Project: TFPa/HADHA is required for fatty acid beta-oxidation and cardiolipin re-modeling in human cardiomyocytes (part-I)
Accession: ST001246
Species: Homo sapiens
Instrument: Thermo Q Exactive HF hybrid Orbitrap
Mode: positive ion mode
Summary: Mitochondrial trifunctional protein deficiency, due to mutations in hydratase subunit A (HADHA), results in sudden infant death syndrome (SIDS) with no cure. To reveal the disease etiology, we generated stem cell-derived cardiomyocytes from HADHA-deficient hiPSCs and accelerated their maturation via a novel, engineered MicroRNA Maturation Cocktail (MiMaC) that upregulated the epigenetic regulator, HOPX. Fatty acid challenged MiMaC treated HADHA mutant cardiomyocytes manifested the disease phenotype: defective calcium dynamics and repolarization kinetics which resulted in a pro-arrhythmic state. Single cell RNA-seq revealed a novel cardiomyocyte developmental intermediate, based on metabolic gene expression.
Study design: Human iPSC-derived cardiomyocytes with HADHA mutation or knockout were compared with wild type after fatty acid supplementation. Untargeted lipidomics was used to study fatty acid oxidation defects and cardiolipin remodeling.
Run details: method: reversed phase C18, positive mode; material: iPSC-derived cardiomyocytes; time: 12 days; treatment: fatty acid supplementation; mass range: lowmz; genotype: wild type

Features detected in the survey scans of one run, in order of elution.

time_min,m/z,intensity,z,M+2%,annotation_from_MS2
5.34,757.6210,3.3e6,1,-,
5.36,776.5580,4.1e6,1,-,C45H78NO7P [M+H]+
5.37,700.5279,6.8e6,1,7,PE O-34:3; C39H74NO7P [M+H]+
5.38,760.5852,2.4e9,1,12,PC 34:1; C42H82NO8P [M+H]+
5.38,190.1482,1.7e7,-,-,
5.38,190.3933,1.2e7,-,-,
5.39,761.6512,5.3e6,-,-,
5.40,184.0733,4.2e6,-,-,C5H15NO4P+
5.40,190.6439,2.8e6,-,-,
5.40,190.1426,2.4e7,-,-,
5.40,764.5952,8.7e6,-,-,
5.40,190.3988,7.6e6,-,-,
5.41,760.6899,5.7e6,-,-,
5.41,760.4570,3.0e6,2,-,
5.42,760.7129,3.8e6,-,-,
5.43,790.5584,6.5e7,1,13,
5.43,760.6490,1.0e7,-,-,
5.43,782.5657,4.7e6,-,-,C42H82NNaO8P+
5.43,579.5341,1.6e7,1,9,C37H71O4+
5.43,768.5794,7.4e6,1,-,C40H83NO10P+
5.43,769.5544,5.1e6,1,-,
5.44,810.6001,3.5e8,1,14,C46H84NO8P [M+H]+
5.44,202.6463,3.5e6,-,-,
5.45,771.6093,2.7e6,-,-,
5.47,770.6053,4.8e6,-,-,
5.48,836.6156,2.5e7,1,18,
5.49,733.6216,1.0e7,1,11,C41H85N2O6P [M+H]+
5.49,738.5430,4.1e6,1,-,
5.51,538.5190,1.9e7,1,-,Cer 34:1;O2; C34H67NO3 [M+H]+
5.51,149.0233,1.3e7,-,-,C8H5O3+
5.51,794.5677,1.2e7,1,14,C45H81NO8P+
5.51,520.5083,6.4e6,1,8,Cer 34:1;O2; C34H67NO3 [M+H-H2O]+
5.51,748.5849,3.0e6,1,-,
5.51,692.5221,2.7e6,1,-,
5.52,490.4251,4.1e7,1,-,alpha-TOCHOPHERYL ACETATE; C31H52O3 [M+NH4]+
5.52,795.6080,1.9e7,-,-,
5.52,560.5031,3.8e6,1,4,
5.52,473.3985,7.2e6,1,6,
5.54,794.6046,3.6e7,-,-,C46H84NO7P [M+H]+
5.55,786.6007,6.4e8,1,13,C44H85NO8P+
5.55,813.6191,2.2e7,1,7,
5.55,808.5823,1.1e7,1,-,
5.55,726.5432,8.7e6,1,11,
5.55,196.6466,6.9e6,2,-,
5.55,768.5897,6.0e6,1,-,PC O-36:4; C44H82NO7P [M+H]+
5.55,196.6523,4.2e6,-,-,
5.55,196.8972,3.3e6,-,-,
5.56,718.5386,3.5e7,1,11,PE 34:1; C39H76NO8P [M+H]+
5.60,738.5435,4.2e6,1,-,C42H76NO7P [M+H]+
5.60,718.5741,1.2e8,1,-,PC O-32:1; C40H80NO7P [M+H]+
5.60,820.6210,1.1e7,1,-,C48H86NO7P [M+H]+
5.62,768.5537,3.0e8,1,13,
5.62,192.1347,3.1e6,2,-,
5.63,796.6205,4.3e7,1,14,
5.63,744.5542,4.1e7,1,12,
5.63,748.5845,6.1e6,1,15,C41H82NO8P [M+H]+
5.64,794.5683,1.1e7,1,13,C45H81NO8P+
5.64,149.0233,1.8e7,-,-,C8H5O3+
5.67,744.5897,1.5e8,1,-,
5.67,766.5718,3.3e6,1,-,
5.68,822.6361,8.5e6,1,19,PC O-40:5; C48H88NO7P [M+H]+
5.69,720.5900,1.5e8,1,11,
5.71,812.6159,1.2e8,1,14,C46H87NO8P+
5.71,794.6054,7.9e7,1,-,PC O-38:5; C46H84NO7P [M+H]+
5.71,537.5351,5.9e7,1,7,
5.71,774.5999,1.3e7,1,10,
5.71,624.6397,1.0e7,1,10,
5.71,638.6555,4.5e6,1,11,
5.71,532.4392,2.9e6,1,6,
5.72,755.5673,3.3e6,-,-,
5.72,821.6243,3.1e6,-,-,
5.72,776.5573,2.6e6,1,-,
5.74,752.5582,1.3e8,1,12,
5.74,726.5430,5.4e6,1,11,
5.74,820.6209,4.7e6,-,-,C48H86NO7P [M+H]+
5.75,746.6059,2.2e8,1,12,
5.75,770.6050,3.3e7,1,-,
5.75,842.5903,7.3e6,1,16,PS 40:3; C46H84NO10P [M+H]+
5.76,853.3776,4.6e6,1,18,
5.76,774.5387,3.1e6,1,-,
5.78,768.5877,3.2e6,1,-,
5.79,778.5740,9.8e6,1,-,C45H80NO7P [M+H]+
5.81,676.5276,5.6e6,1,-,C37H74NO7P [M+H]+
5.82,796.6212,5.5e7,1,14,
5.82,552.5349,1.8e7,1,8,Cer 35:1;O2; C35H69NO3 [M+H]+
5.82,772.6205,1.7e7,1,12,PC O-36:2; C44H86NO7P [M+H]+
5.82,534.5242,6.2e6,1,9,Cer 35:1;O2; C35H69NO3 [M+H-H2O]+
5.82,574.5167,4.3e6,-,-,
5.82,708.5128,4.1e6,-,-,
5.82,818.6029,3.4e6,1,-,
5.84,663.4535,3.1e7,1,11,
5.85,750.5581,2.6e7,1,-,
5.85,680.4802,1.5e7,1,11,
5.85,764.5737,1.1e7,1,17,
5.85,822.6368,2.9e6,1,16,
5.86,149.0233,1.9e7,-,-,C8H5O3+
5.86,724.5251,2.6e6,1,-,
5.89,702.5432,9.3e7,1,10,C39H77NO7P+
5.89,838.6317,9.0e7,1,16,
5.89,759.6369,8.8e7,1,13,C43H87N2O6P [M+H]+
5.89,812.6159,3.7e7,1,14,C46H87NO8P+
5.89,770.5688,2.6e7,1,14,C43H81NO8P+
5.89,774.5396,4.2e6,1,-,
5.89,550.6284,3.0e6,1,-,
5.89,794.5682,2.7e6,1,-,
5.89,188.1362,2.5e6,-,-,
5.91,752.5588,2.3e8,1,13,
5.91,785.6523,1.2e7,1,13,C45H90N2O6P+
5.94,762.6003,2.1e8,1,12,PC 34:0; C42H84NO8P [M+H]+
5.94,728.5587,2.3e7,1,13,C41H78NO7P [M+H]+
5.94,149.0233,2.0e7,-,-,C8H5O3+
5.94,778.5738,1.5e7,1,15,
5.96,551.5506,2.9e6,-,-,
5.97,784.5826,4.8e6,1,-,C42H84NNaO8P+
5.99,811.6680,3.5e7,1,15,SM 42:3;O2; C47H91N2O6P [M+H]+
5.99,149.0233,1.6e7,-,-,C8H5O3+
5.99,796.6206,9.7e6,1,-,
6.03,788.6165,6.0e8,1,13,C44H87NO8P+
6.03,197.1504,6.3e6,2,-,
6.03,197.1563,4.0e6,2,-,
6.03,197.4011,3.0e6,-,-,
6.05,796.5842,3.5e7,1,15,C45H83NO8P+
6.05,814.6316,3.5e7,1,-,C46H88NO8P [M+H]+
6.05,810.5976,1.8e7,1,-,C44H86NNaO8P+
6.05,551.5507,8.5e6,1,9,
6.08,770.5693,1.7e7,1,13,PE 38:3; C43H80NO8P [M+H]+
6.09,816.6381,4.5e6,-,-,
6.11,149.0233,2.1e7,-,-,C8H5O3+
6.11,798.6363,7.6e6,1,14,PC O-38:3; C46H88NO7P [M+H]+
6.13,634.5404,8.1e6,1,9,
6.13,639.4958,4.1e6,1,11,
6.14,720.5540,1.1e7,1,10,PE 34:0; C39H78NO8P [M+H]+
6.16,149.0234,2.7e7,1,-,C8H5O3+
6.16,588.5326,6.3e6,1,9,
6.16,548.5402,5.8e6,1,7,Cer 36:1;O2; C36H71NO3 [M+H-H2O]+
6.16,824.6512,4.3e6,1,14,
6.17,163.1328,3.0e6,-,-,
6.19,566.5508,1.7e7,1,-,Cer 36:1;O2; C36H71NO3 [M+H]+
6.19,746.5701,5.3e7,1,12,
6.19,754.5744,1.5e7,1,13,C43H81NO7P+
6.19,822.6374,7.0e6,1,-,PC O-40:5; C48H88NO7P [M+H]+
6.19,660.5564,5.9e6,1,-,DG 38:5; C41H70O5 [M+NH4]+
6.19,768.5515,4.6e6,1,-,
6.19,796.6215,3.0e6,1,-,
6.19,840.6477,2.9e6,1,16,
6.22,799.6700,3.2e6,1,15,
6.24,831.6950,4.3e6,1,16,
6.24,772.5850,2.8e6,1,15,
6.25,746.6055,6.2e6,1,-,
6.26,610.5405,1.1e7,1,9,
6.26,824.6526,4.2e6,1,13,PC O-40:4; C48H90NO7P [M+H]+
6.27,615.4959,6.0e6,1,9,
6.32,149.0234,2.7e7,1,-,C8H5O3+
6.32,772.6213,9.1e6,1,-,PC O-36:2; C44H86NO7P [M+H]+
6.32,636.5563,6.8e6,1,11,DG 36:3; C39H70O5 [M+NH4]+
6.32,301.1410,6.7e6,-,-,
6.32,641.5116,6.0e6,1,7,
6.32,324.2169,3.0e6,1,-,C18H30NO4+
6.35,748.6214,2.6e7,1,11,C42H87NO7P+
6.37,840.6475,6.9e6,1,17,
6.38,780.5901,2.4e7,1,12,
6.38,149.0233,2.1e7,-,-,C8H5O3+
6.38,802.5720,4.4e6,1,-,
6.38,774.6363,3.5e6,-,-,C44H88NO7P [M+H]+
6.38,754.5743,2.7e6,1,-,C43H80NO7P [M+H]+
6.41,565.5666,1.3e8,1,8,C36H73N2O2+
6.41,652.6715,3.9e7,1,10,
6.41,666.6871,1.6e7,1,11,
6.42,587.5484,1.3e7,1,8,
6.42,610.6256,6.6e6,1,9,
6.46,704.5591,3.6e6,-,-,C39H79NO7P+
6.46,163.1328,3.5e6,-,-,
6.49,149.0234,2.3e7,1,-,C8H5O3+
6.52,835.6659,1.3e7,1,15,C47H93N2NaO6P+
6.53,730.5745,1.3e7,1,14,C41H81NO7P+
6.55,813.6845,1.9e8,1,15,C47H94N2O6P+
6.55,798.6005,5.2e6,1,15,C45H85NO8P+
6.58,787.6687,6.3e7,1,14,
6.58,149.0233,1.9e7,-,-,C8H5O3+
6.59,809.6508,7.4e6,1,14,
6.59,790.6315,3.7e6,1,15,PC 36:0; C44H88NO8P [M+H]+
6.60,163.1328,3.8e6,-,-,
6.61,149.0233,1.9e7,-,-,C8H5O3+
6.61,816.6476,4.7e6,1,14,PC 38:1; C46H90NO8P [M+H]+
6.64,579.5822,2.8e6,1,9,
6.65,548.5038,3.2e7,1,8,C35H66NO3+
6.66,141.0004,3.0e6,1,-,
6.66,475.4146,2.5e6,1,8,
6.71,149.0234,2.3e7,-,-,C8H5O3+
6.74,591.4959,5.8e6,1,10,
6.74,586.5405,3.9e6,1,10,DG 32:0; C35H68O5 [M+NH4]+
6.74,579.5823,9.9e6,1,9,
6.74,666.6872,3.2e6,1,11,
6.78,662.5720,2.0e7,1,11,DG 38:4; C41H72O5 [M+NH4]+
6.78,667.5273,1.5e7,1,12,
6.78,612.5562,1.1e7,1,11,DG 34:1; C37H70O5 [M+NH4]+
6.78,617.5115,8.7e6,1,10,C37H70NaO5+
6.83,131.1624,2.5e6,-,-,
6.84,638.5720,4.1e6,1,-,DG 36:2; C39H72O5 [M+NH4]+
6.86,643.5274,3.6e6,1,11,
6.86,782.6060,3.6e6,1,14,C45H85NO7P+
6.91,163.1329,3.3e6,-,-,
6.93,149.0234,2.9e7,1,-,C8H5O3+
6.93,646.6135,6.0e6,1,11,Cer 42:3;O2; C42H79NO3 [M+H]+
6.93,668.5955,4.8e6,1,11,
6.97,131.1624,2.6e6,-,-,
7.01,163.1329,3.1e6,-,-,
7.09,593.5980,9.7e7,1,9,
7.09,680.7030,2.5e7,1,13,
7.09,615.5797,1.7e7,1,10,
7.09,694.7186,1.1e7,1,13,
7.09,638.6576,3.9e6,1,10,
7.13,163.1328,3.0e6,-,-,
7.15,149.0234,2.4e7,-,-,C8H5O3+
7.18,269.2264,3.5e6,1,1,
7.18,131.1624,2.5e6,-,-,
7.23,149.0234,2.3e7,-,-,C8H5O3+
7.23,815.7005,1.9e7,1,14,C47H96N2O6P+
7.23,837.6822,4.8e6,1,-,
7.34,149.0234,2.2e7,-,-,C8H5O3+
7.38,619.5274,3.0e6,1,9,
7.39,149.0234,2.4e7,-,-,C8H5O3+
7.48,648.6290,1.7e7,1,11,Cer 42:2;O2; C42H81NO3 [M+H]+
7.48,670.6109,1.2e7,1,13,
7.48,647.4589,1.0e7,1,11,
7.48,630.6184,4.5e6,1,-,C42H80NO2+
7.52,622.6133,5.0e6,1,10,Cer 40:1;O2; C40H79NO3 [M+H]+
7.52,644.5953,3.5e6,1,14,
7.55,149.0233,3.0e7,1,-,C8H5O3+
7.55,632.6339,2.7e6,1,11,C42H82NO2+
7.71,149.0234,3.1e7,1,-,C8H5O3+
7.72,524.4589,2.9e6,1,8,
7.75,269.2264,3.2e7,1,2,
7.78,131.1624,2.7e6,-,-,
7.84,163.1329,3.2e6,-,-,
7.85,149.0234,2.8e7,-,-,C8H5O3+
7.90,301.1411,1.7e7,1,-,
7.90,413.2662,4.1e6,1,-,
7.92,141.0004,3.0e6,1,4,
8.04,149.0234,2.7e7,1,-,C8H5O3+
8.10,131.1624,2.9e6,-,-,
8.15,650.6448,5.6e6,1,11,Cer 42:1;O2; C42H83NO3 [M+H]+
8.16,672.6268,4.7e6,1,12,
8.20,149.0234,2.6e7,-,-,C8H5O3+
8.38,163.1329,3.2e6,-,-,
8.41,149.0234,2.5e7,1,-,C8H5O3+
8.41,269.2264,1.0e7,1,2,
8.43,163.1329,3.4e6,-,-,
8.54,149.0234,2.5e7,1,-,C8H5O3+
8.60,150.0267,2.6e6,-,-,
8.61,141.0004,2.9e6,-,-,
8.63,163.1329,3.3e6,-,-,
8.66,149.0234,3.4e7,-,-,C8H5O3+
8.71,149.0234,2.5e7,-,-,C8H5O3+
8.77,141.0004,2.9e6,1,-,
8.78,131.1624,2.9e6,-,-,
8.79,163.1328,3.4e6,-,-,
8.85,149.0234,3.0e7,-,-,C8H5O3+
8.86,882.7334,2.1e7,1,23,
8.88,599.5033,1.6e7,1,-,
8.89,150.0267,2.5e6,-,-,
8.91,149.0233,3.1e7,1,-,C8H5O3+
8.97,149.0234,3.0e7,-,-,C8H5O3+
9.02,131.1624,2.7e6,-,-,
9.02,150.0267,2.6e6,-,-,
9.07,149.0234,3.4e7,1,-,C8H5O3+
9.07,301.1410,9.8e6,1,2,
9.10,141.0004,3.0e6,-,-,
9.20,149.0234,3.1e7,1,-,C8H5O3+
9.23,163.1329,3.4e6,-,-,
9.24,601.5192,3.4e6,1,9,
9.25,599.5034,4.5e6,1,-,
9.28,880.7181,3.7e7,1,22,
9.28,863.6916,8.4e6,1,24,
9.28,885.6732,3.9e6,-,-,
9.28,950.7960,3.3e6,1,21,
9.30,886.6766,2.6e6,-,-,
9.32,131.1624,3.1e6,-,-,
9.41,149.0234,3.2e7,-,-,C8H5O3+
9.43,163.1329,3.2e6,-,-,
9.44,141.0004,3.2e6,-,-,
9.49,920.7702,3.2e6,1,22,TG 56:8; C59H98O6 [M+NH4]+
9.56,150.0267,2.6e6,-,-,
9.61,150.0267,2.8e6,-,-,
9.62,896.7703,6.5e6,1,19,TG 54:6; C57H98O6 [M+NH4]+
9.63,131.1624,3.0e6,-,-,
9.67,150.0267,2.6e6,-,-,
9.72,149.0233,2.9e7,1,-,C8H5O3+
9.73,946.7859,3.2e6,1,-,
9.73,920.7703,2.7e6,1,-,
9.76,131.1624,3.1e6,-,-,
9.76,149.0234,3.7e7,1,-,C8H5O3+
9.76,301.1411,1.1e7,1,-,
9.76,163.1328,3.4e6,-,-,
9.76,413.2662,2.6e6,-,-,
9.76,844.7394,2.6e6,1,18,TG 50:4; C53H94O6 [M+NH4]+
9.81,141.0004,3.3e6,-,-,
9.83,870.7549,2.7e6,1,-,TG 52:5; C55H96O6 [M+NH4]+
9.86,896.7705,1.4e7,1,20,
9.86,901.7257,3.9e6,1,20,
9.90,922.7861,1.7e7,1,23,TG 56:7; C59H100O6 [M+NH4]+
9.90,820.7394,6.9e6,1,18,TG 48:2; C51H94O6 [M+NH4]+
9.90,927.7415,4.6e6,1,21,C59H100O6 [M+Na]+
9.92,149.0234,3.3e7,-,-,C8H5O3+
9.93,141.0004,3.5e6,-,-,
9.93,131.1624,3.1e6,1,-,
9.95,846.7550,9.3e6,1,18,TG 50:3; C53H96O6 [M+NH4]+
9.95,851.7103,2.7e6,1,24,C53H96O6 [M+Na]+
9.99,149.0234,2.9e7,-,-,C8H5O3+
10.01,872.7705,3.5e7,1,20,
10.01,877.7258,7.1e6,1,20,
10.01,942.8488,2.7e6,1,30,
10.02,898.7860,3.4e7,1,24,TG 54:5; C57H100O6 [M+NH4]+
10.02,903.7412,7.2e6,1,21,C57H100O6 [M+Na]+
10.04,149.0234,3.4e7,1,-,C8H5O3+
10.09,948.8016,5.0e6,1,-,
10.09,974.8172,4.9e6,1,28,TG 60:9; C63H104O6 [M+NH4]+
10.17,131.1624,3.3e6,-,-,
10.21,948.8013,3.7e6,1,-,
10.21,955.7720,3.7e6,1,19,C61H104O6 [M+Na]+
10.22,872.7703,2.7e7,1,-,
10.22,950.8169,1.9e7,1,26,TG 58:7; C61H104O6 [M+NH4]+
10.22,877.7256,4.9e6,1,20,
10.25,149.0234,3.1e7,-,-,C8H5O3+
10.26,898.7860,4.5e7,1,21,
10.26,924.8015,3.4e7,-,-,TG 56:6; C59H102O6 [M+NH4]+
10.26,926.8083,8.2e6,-,-,
10.26,903.7412,7.0e6,1,18,
10.28,925.8047,2.3e7,-,-,
10.28,796.7391,8.2e6,1,16,TG 46:0; C49H94O6 [M+NH4]+
10.28,929.7569,6.1e6,1,20,C59H102O6 [M+Na]+
10.28,369.3516,4.5e6,1,2,C27H45+
10.28,666.6186,2.6e6,1,17,
10.29,827.7102,3.5e6,1,-,C51H96O6 [M+Na]+
10.29,131.1624,3.2e6,-,-,
10.29,977.8356,3.1e6,-,-,
10.30,149.0234,3.0e7,-,-,C8H5O3+
10.32,822.7548,2.3e7,1,17,TG 48:1; C51H96O6 [M+NH4]+
10.34,853.7256,8.6e6,1,19,
10.35,848.7705,1.1e8,1,18,TG 50:2; C53H98O6 [M+NH4]+
10.35,879.7410,1.0e7,-,-,
10.35,918.8481,7.5e6,1,22,
10.35,958.8792,3.7e6,1,-,
10.35,932.8632,3.0e6,1,20,
10.38,874.7861,1.7e8,1,20,
10.38,900.8014,8.9e7,1,24,
10.38,944.8640,1.1e7,1,-,
10.38,880.7432,6.1e6,-,-,
10.38,970.8794,5.2e6,1,23,
10.38,976.8327,4.5e6,-,-,TG 60:8; C63H106O6 [M+NH4]+
10.39,1002.8488,3.3e6,1,29,
10.40,141.0004,3.3e6,-,-,
10.43,905.7568,7.6e6,1,20,
10.45,149.0234,3.3e7,-,-,C8H5O3+
10.49,149.0234,3.4e7,-,-,C8H5O3+
10.49,131.1624,3.3e6,-,-,
10.54,926.8172,5.9e7,1,24,TG 56:5; C59H104O6 [M+NH4]+
10.54,149.0233,4.3e7,1,1,C8H5O3+
10.54,931.7723,1.0e7,1,22,C59H104O6 [M+Na]+
10.54,996.8954,3.6e6,1,26,
10.57,952.8327,2.4e7,1,27,TG 58:6; C61H106O6 [M+NH4]+
10.60,957.7880,4.7e6,1,23,C61H106NaO6+
10.61,131.1624,3.3e6,-,-,
10.63,301.1410,5.7e6,-,-,
10.64,149.0234,3.3e7,-,-,C8H5O3+
10.69,926.8171,4.1e7,1,-,TG 56:5; C59H104O6 [M+NH4]+
10.69,978.8480,4.7e6,1,-,TG 60:7; C63H108O6 [M+NH4]+
10.69,829.7256,3.1e6,1,17,
10.70,824.7701,6.1e7,1,17,
10.70,855.7408,8.6e6,1,16,
10.70,894.8483,4.8e6,1,21,
10.72,850.7859,1.8e8,1,19,
10.72,149.0233,2.2e7,-,-,C8H5O3+
10.72,920.8636,1.2e7,1,22,
10.72,934.8782,3.8e6,-,-,
10.73,668.6340,2.8e6,1,16,CE 18:1; C45H78O2 [M+NH4]+
10.74,935.8822,2.6e6,-,-,
10.75,876.8014,2.4e8,1,20,TG 52:2; C55H102O6 [M+NH4]+
10.75,902.8168,1.1e8,1,23,TG 54:3; C57H104O6 [M+NH4]+
10.75,369.3514,1.9e7,1,4,C27H45+
10.75,946.8791,1.3e7,1,25,
10.75,881.7564,1.0e7,1,20,C55H102O6 [M+Na]+
10.75,972.8952,5.6e6,1,23,
10.75,960.8942,4.3e6,1,23,
10.76,149.0233,3.4e7,-,-,C8H5O3+
10.79,149.0233,3.4e7,-,-,C8H5O3+
10.79,907.7721,9.1e6,1,20,C57H104O6 [M+Na]+
10.85,149.0233,3.8e7,-,-,C8H5O3+
10.85,928.8325,2.7e7,1,26,TG 56:4; C59H106O6 [M+NH4]+
10.85,933.7883,5.9e6,1,24,C59H106NaO6+
10.89,869.8329,9.5e6,1,-,
10.92,149.0234,3.7e7,-,-,C8H5O3+
10.92,131.1624,3.5e6,-,-,
10.93,834.7913,5.4e6,1,18,C53H100O5 [M+NH4]+
10.93,956.8552,4.8e6,1,-,
10.93,980.8639,4.8e6,1,33,TG 60:6; C63H110O6 [M+NH4]+
10.93,860.8069,3.5e6,1,27,C55H102O5 [M+NH4]+
10.95,954.8485,1.9e7,1,-,TG 58:5; C61H108O6 [M+NH4]+
10.95,959.8039,4.5e6,1,24,C61H108NaO6+
11.00,149.0234,3.6e7,-,-,C8H5O3+
